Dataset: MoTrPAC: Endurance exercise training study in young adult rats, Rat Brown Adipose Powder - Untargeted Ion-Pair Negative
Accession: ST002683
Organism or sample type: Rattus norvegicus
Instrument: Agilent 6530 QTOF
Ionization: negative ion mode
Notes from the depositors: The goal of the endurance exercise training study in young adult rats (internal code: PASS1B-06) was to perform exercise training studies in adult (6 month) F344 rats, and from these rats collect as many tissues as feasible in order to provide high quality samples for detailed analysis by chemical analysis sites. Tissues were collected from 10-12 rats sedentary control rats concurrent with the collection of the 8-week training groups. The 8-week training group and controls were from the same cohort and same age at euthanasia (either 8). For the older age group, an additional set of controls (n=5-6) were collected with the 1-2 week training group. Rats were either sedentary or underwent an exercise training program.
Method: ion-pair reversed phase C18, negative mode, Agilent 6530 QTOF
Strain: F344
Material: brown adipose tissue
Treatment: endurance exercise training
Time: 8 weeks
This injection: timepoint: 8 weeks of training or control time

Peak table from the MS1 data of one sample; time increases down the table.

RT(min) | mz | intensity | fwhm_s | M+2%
1.28 | 998.239 | 4.2e3 | 4 | -
1.28 | 299.104 | 4.1e3 | 5 | -
1.28 | 394.104 | 3.0e3 | 6 | -
1.28 | 491.116 | 2.8e3 | 5 | -
1.30 | 872.214 | 9.2e3 | 3 | -
1.30 | 622.186 | 7.3e3 | 4 | -
1.30 | 304.071 | 4.8e3 | 8 | -
1.30 | 1140.259 | 4.1e3 | 4 | -
1.30 | 720.161 | 3.6e3 | 4 | -
1.30 | 791.226 | 3.2e3 | 4 | -
1.30 | 339.064 | 3.0e3 | 6 | -
1.32 | 387.165 | 8.6e3 | 5 | -
1.32 | 768.257 | 7.2e3 | 4 | -
1.32 | 643.246 | 6.8e3 | 3 | -
1.33 | 310.126 | 1.1e4 | 4 | -
1.33 | 708.223 | 1.0e4 | 5 | -
1.33 | 255.078 | 9.7e3 | 4 | -
1.33 | 904.371 | 9.2e3 | 4 | -
1.33 | 118.052 | 6.7e3 | 9 | -
1.33 | 261.133 | 6.1e3 | 4 | -
1.33 | 628.178 | 5.8e3 | 5 | -
1.33 | 472.179 | 5.6e3 | 5 | -
1.33 | 174.090 | 5.3e3 | 5 | -
1.33 | 426.131 | 4.9e3 | 4 | -
1.33 | 277.059 | 4.7e3 | 6 | -
1.33 | 131.083 | 3.6e3 | 6 | -
1.33 | 298.115 | 3.2e3 | 7 | -
1.35 | 464.248 | 1.2e4 | 4 | -
1.35 | 327.124 | 1.0e4 | 4 | -
1.35 | 333.179 | 9.0e3 | 4 | -
1.35 | 1045.009 | 7.7e3 | 5 | -
1.35 | 396.120 | 6.1e3 | 4 | -
1.35 | 283.114 | 5.7e3 | 4 | -
1.35 | 334.082 | 5.1e3 | 5 | -
1.35 | 189.088 | 4.5e3 | 4 | -
1.35 | 634.231 | 4.2e3 | 4 | -
1.35 | 345.100 | 3.3e3 | 4 | -
1.35 | 157.037 | 2.7e3 | 4 | -
1.35 | 790.227 | 2.6e3 | 4 | -
1.37 | 98.008 | 9.0e3 | 4 | -
1.37 | 582.185 | 8.3e3 | 4 | -
1.37 | 114.056 | 6.4e3 | 5 | -
1.37 | 139.985 | 5.9e3 | 6 | -
1.37 | 665.216 | 3.4e3 | 5 | -
1.37 | 411.096 | 3.2e3 | 4 | -
1.37 | 355.095 | 2.8e3 | 4 | -
1.38 | 59.015 | 9.2e3 | 12 | -
1.38 | 313.129 | 8.4e3 | 3 | -
1.38 | 536.162 | 4.7e3 | 3 | -
1.38 | 169.008 | 4.4e3 | 4 | -
1.38 | 341.110 | 2.8e3 | 7 | -
1.38 | 212.066 | 2.4e3 | 8 | -
1.40 | 255.110 | 8.9e3 | 4 | -
1.40 | 307.075 | 5.6e3 | 6 | -
1.40 | 735.231 | 4.1e3 | 4 | -
1.40 | 637.214 | 3.0e3 | 5 | -
1.40 | 271.106 | 2.5e3 | 10 | -
1.42 | 214.182 | 4.3e3 | 11 | -
1.42 | 506.143 | 4.2e3 | 4 | -
1.42 | 211.002 | 4.2e3 | 7 | -
1.42 | 269.124 | 3.5e3 | 6 | -
1.42 | 103.041 | 3.4e3 | 7 | -
1.42 | 448.093 | 3.3e3 | 7 | -
1.42 | 346.057 | 3.3e3 | 18 | -
1.42 | 425.146 | 2.9e3 | 5 | -
1.42 | 689.210 | 2.4e3 | 13 | -
1.43 | 299.139 | 1.3e4 | 10 | -
1.43 | 406.149 | 8.7e3 | 5 | 32
1.43 | 349.092 | 6.7e3 | 8 | 49
1.43 | 121.089 | 6.2e3 | 8 | -
1.43 | 314.028 | 6.1e3 | 14 | -
1.43 | 359.158 | 5.3e3 | 5 | -
1.43 | 129.020 | 4.9e3 | 9 | -
1.43 | 142.999 | 4.0e3 | 12 | -
1.43 | 430.092 | 3.6e3 | 6 | -
1.43 | 287.008 | 3.0e3 | 20 | -
1.43 | 111.010 | 2.8e3 | 6 | -
1.43 | 436.059 | 2.8e3 | 10 | -
1.43 | 245.079 | 2.6e3 | 4 | -
1.43 | 810.162 | 2.6e3 | 13 | -
1.43 | 352.021 | 2.5e3 | 6 | -
1.43 | 452.074 | 2.4e3 | 10 | -
1.45 | 279.074 | 1.1e4 | 11 | -
1.45 | 198.075 | 9.4e3 | 10 | -
1.45 | 331.120 | 7.8e3 | 8 | -
1.45 | 99.010 | 5.6e3 | 10 | -
1.45 | 388.177 | 4.8e3 | 6 | -
1.45 | 112.989 | 4.7e3 | 9 | -
1.45 | 418.136 | 4.5e3 | 7 | -
1.45 | 431.095 | 4.3e3 | 9 | -
1.45 | 412.119 | 4.2e3 | 6 | -
1.45 | 355.059 | 4.0e3 | 12 | -
1.45 | 488.153 | 3.5e3 | 8 | -
1.45 | 260.150 | 3.2e3 | 8 | -
1.45 | 470.180 | 2.9e3 | 5 | -
1.45 | 982.994 | 2.9e3 | 21 | -
1.45 | 611.144 | 2.7e3 | 10 | -
1.45 | 442.074 | 2.7e3 | 11 | -
1.45 | 343.162 | 2.6e3 | 5 | -
1.45 | 336.135 | 2.6e3 | 6 | -
1.45 | 494.119 | 2.6e3 | 7 | -
1.45 | 337.137 | 2.5e3 | 7 | -
1.47 | 274.061 | 9.3e3 | 11 | -
1.47 | 173.010 | 8.2e3 | 12 | -
1.47 | 296.135 | 7.8e3 | 9 | -
1.47 | 292.034 | 5.8e3 | 11 | -
1.47 | 413.124 | 3.9e3 | 7 | -
1.47 | 232.013 | 3.2e3 | 11 | -
1.47 | 377.043 | 2.8e3 | 9 | -
1.47 | 313.011 | 2.8e3 | 11 | -
1.48 | 361.078 | 3.2e3 | 10 | -
1.48 | 513.097 | 2.3e3 | 9 | -
1.50 | 374.037 | 4.4e3 | 11 | -
1.50 | 458.044 | 2.3e3 | 11 | -
1.52 | 356.066 | 4.7e3 | 10 | -
1.52 | 438.069 | 2.8e3 | 6 | -
1.53 | 669.144 | 3.0e3 | 14 | -
1.55 | 459.046 | 2.6e3 | 10 | -
1.55 | 852.210 | 2.3e3 | 9 | -
1.57 | 168.044 | 1.1e4 | 15 | -
1.57 | 486.078 | 3.8e3 | 16 | -
1.57 | 647.163 | 3.4e3 | 14 | -
1.57 | 788.184 | 2.6e3 | 15 | -
1.57 | 649.080 | 2.5e3 | 14 | -
1.58 | 464.098 | 8.3e3 | 9 | -
1.58 | 222.015 | 6.0e3 | 18 | -
1.60 | 627.097 | 3.7e3 | 15 | -
1.62 | 281.031 | 7.4e3 | 8 | -
1.62 | 444.032 | 6.2e3 | 7 | -
1.62 | 605.116 | 4.8e3 | 9 | -
1.62 | 768.117 | 3.2e3 | 9 | -
1.63 | 303.013 | 1.1e4 | 9 | -
1.63 | 255.953 | 4.1e3 | 12 | -
1.63 | 239.938 | 3.5e3 | 7 | -
1.63 | 378.999 | 3.3e3 | 10 | -
1.63 | 320.076 | 3.1e3 | 18 | -
1.63 | 460.004 | 3.0e3 | 17 | -
1.63 | 477.973 | 2.6e3 | 10 | -
1.65 | 319.984 | 7.7e3 | 12 | -
1.65 | 400.982 | 5.0e3 | 12 | -
1.65 | 383.098 | 3.9e3 | 7 | -
1.65 | 298.004 | 3.6e3 | 9 | -
1.65 | 337.956 | 3.4e3 | 11 | -
1.65 | 385.015 | 2.9e3 | 9 | -
1.65 | 466.014 | 2.8e3 | 11 | -
1.65 | 422.964 | 2.6e3 | 8 | -
1.65 | 461.004 | 2.6e3 | 10 | -
1.65 | 481.986 | 2.3e3 | 10 | -
1.65 | 623.001 | 2.3e3 | 7 | -
1.67 | 419.960 | 2.8e3 | 13 | -
1.68 | 401.987 | 4.4e3 | 11 | -
1.70 | 501.961 | 2.4e3 | 6 | -
1.73 | 269.010 | 3.0e3 | 7 | -
1.73 | 195.998 | 2.7e3 | 5 | -
1.75 | 282.053 | 4.9e3 | 6 | -
1.75 | 311.046 | 4.8e3 | 9 | -
1.75 | 193.023 | 3.9e3 | 7 | -
1.75 | 483.988 | 3.4e3 | 28 | -
1.77 | 211.002 | 5.3e3 | 13 | -
1.77 | 491.020 | 2.9e3 | 11 | -
1.77 | 573.020 | 2.3e3 | 8 | -
1.78 | 324.006 | 7.8e3 | 10 | -
1.78 | 469.034 | 2.7e3 | 10 | -
1.78 | 482.079 | 2.5e3 | 8 | -
1.78 | 504.072 | 2.3e3 | 5 | -
1.80 | 375.135 | 1.1e4 | 8 | -
1.80 | 395.063 | 1.0e4 | 7 | 16
1.80 | 477.066 | 8.2e3 | 8 | 22
1.80 | 406.009 | 7.2e3 | 10 | 58
1.80 | 328.107 | 6.6e3 | 9 | -
1.80 | 233.022 | 6.0e3 | 8 | -
1.80 | 312.050 | 4.8e3 | 9 | -
1.80 | 413.035 | 4.8e3 | 8 | 64
1.80 | 401.080 | 4.6e3 | 7 | -
1.80 | 394.053 | 4.4e3 | 10 | -
1.80 | 484.091 | 4.1e3 | 7 | -
1.80 | 571.023 | 3.3e3 | 7 | -
1.80 | 483.083 | 3.1e3 | 7 | -
1.80 | 497.037 | 2.9e3 | 7 | -
1.80 | 572.013 | 2.6e3 | 10 | -
1.80 | 641.072 | 2.5e3 | 8 | -
1.80 | 286.105 | 2.5e3 | 8 | -
1.80 | 575.039 | 2.4e3 | 6 | -
1.81 | 559.069 | 5.6e3 | 8 | -
1.81 | 295.041 | 5.6e3 | 8 | -
1.81 | 552.043 | 5.2e3 | 10 | -
1.81 | 495.038 | 5.1e3 | 8 | -
1.81 | 577.041 | 4.3e3 | 8 | 48
1.81 | 326.002 | 4.1e3 | 16 | -
1.81 | 287.963 | 4.1e3 | 8 | -
1.81 | 570.014 | 4.0e3 | 11 | -
1.81 | 566.094 | 3.7e3 | 7 | -
1.81 | 263.985 | 3.4e3 | 9 | -
1.81 | 659.044 | 2.9e3 | 8 | -
1.81 | 558.061 | 2.4e3 | 9 | -
1.81 | 568.013 | 2.4e3 | 10 | -
1.81 | 663.978 | 2.3e3 | 11 | 79
1.81 | 728.004 | 2.3e3 | 10 | -
1.81 | 648.099 | 2.3e3 | 5 | -
1.83 | 470.040 | 8.8e3 | 10 | -
